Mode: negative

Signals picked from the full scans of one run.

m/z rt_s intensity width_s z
298.050 463 3.9e4 17 -
170.997 463 3.8e4 8 -
413.071 463 3.8e4 21 -
144.007 465 4.7e5 41 -
407.048 465 1.9e5 24 -
352.053 465 1.2e5 17 -
293.033 465 8.5e4 23 -
322.060 465 6.2e4 21 -
250.046 465 5.6e4 17 -
337.059 465 4.7e4 21 -
263.041 465 4.7e4 6 -
154.088 465 4.3e4 9 -
109.041 465 4.0e4 9 -
421.079 466 6.3e4 56 -
112.988 466 4.9e5 6 -
352.089 466 3.9e5 45 -
398.059 466 3.4e5 26 1
219.176 466 3.1e5 51 -
165.020 466 2.1e5 45 -
416.069 466 1.6e5 21 -
152.981 466 6.6e4 21 -
358.040 466 4.9e4 19 -
189.052 466 4.6e4 27 -
563.108 466 4.3e4 17 -
295.068 466 4.2e4 18 -
425.058 467 2.1e5 17 -
253.093 467 1.1e5 13 -
129.015 468 5.7e4 21 -
390.982 468 5.2e4 18 -
141.031 468 4.8e4 14 -
423.042 468 4.2e4 18 -
122.025 468 3.8e4 11 -
422.076 469 2.6e5 36 -
394.045 469 2.0e5 27 -
171.042 469 1.9e5 15 -
275.041 469 1.9e5 18 -
324.066 469 1.2e5 24 1
405.061 469 1.1e5 24 -
145.009 469 8.4e4 27 -
426.058 469 7.2e4 28 -
127.040 469 6.9e4 24 -
208.047 469 5.7e4 12 -
100.041 469 4.1e4 6 -
137.025 469 4.0e4 11 -
439.090 471 2.1e5 37 -
86.025 471 9.7e4 50 -
245.044 471 5.2e4 14 -
164.057 471 4.6e4 15 -
404.065 471 4.3e4 29 -
523.075 471 4.0e4 20 -
144.031 472 2.7e5 61 -
145.060 472 6.0e4 45 -
330.048 474 4.1e5 24 -
470.105 474 2.1e5 14 -
145.020 474 9.8e4 11 -
145.009 474 8.2e4 11 -
185.112 474 7.6e4 32 -
313.005 474 5.6e4 27 -
423.041 474 5.4e4 5 -
200.021 474 5.2e4 12 -
403.062 475 5.1e4 24 -
272.089 475 4.5e4 15 -
336.058 475 4.5e4 9 -
95.980 475 1.3e5 39 -
376.101 475 7.7e4 17 -
191.089 475 4.3e4 21 -
468.105 476 3.5e5 13 -
116.983 477 4.0e5 12 -
408.060 477 2.3e5 24 -
173.000 477 1.9e5 8 -
88.988 477 1.8e5 47 -
338.045 477 1.2e5 27 -
387.019 477 1.1e5 18 -
191.029 477 9.1e4 17 -
305.016 477 8.0e4 6 -
229.036 477 7.9e4 18 -
100.986 477 7.8e4 42 -
308.063 477 6.4e4 10 -
222.992 477 5.6e4 8 -
276.073 477 5.5e4 41 -
202.036 477 5.5e4 6 -
88.012 477 5.1e4 27 -
422.039 477 4.8e4 27 -
118.023 477 4.5e4 9 -
427.055 478 2.1e5 26 1
210.034 478 2.0e5 52 -
382.064 478 1.5e5 20 1
164.039 478 9.1e4 6 -
443.066 478 8.8e4 18 -
341.014 478 6.4e4 13 -
281.028 478 4.2e4 21 -
440.015 478 4.1e4 32 -
371.048 480 2.8e5 16 -
441.090 480 1.6e5 44 1
426.071 480 1.5e5 19 -
387.038 480 1.0e5 13 -
331.050 480 7.1e4 30 -
402.030 480 6.5e4 11 -
211.035 480 5.7e4 20 -
348.064 480 5.0e4 4 -
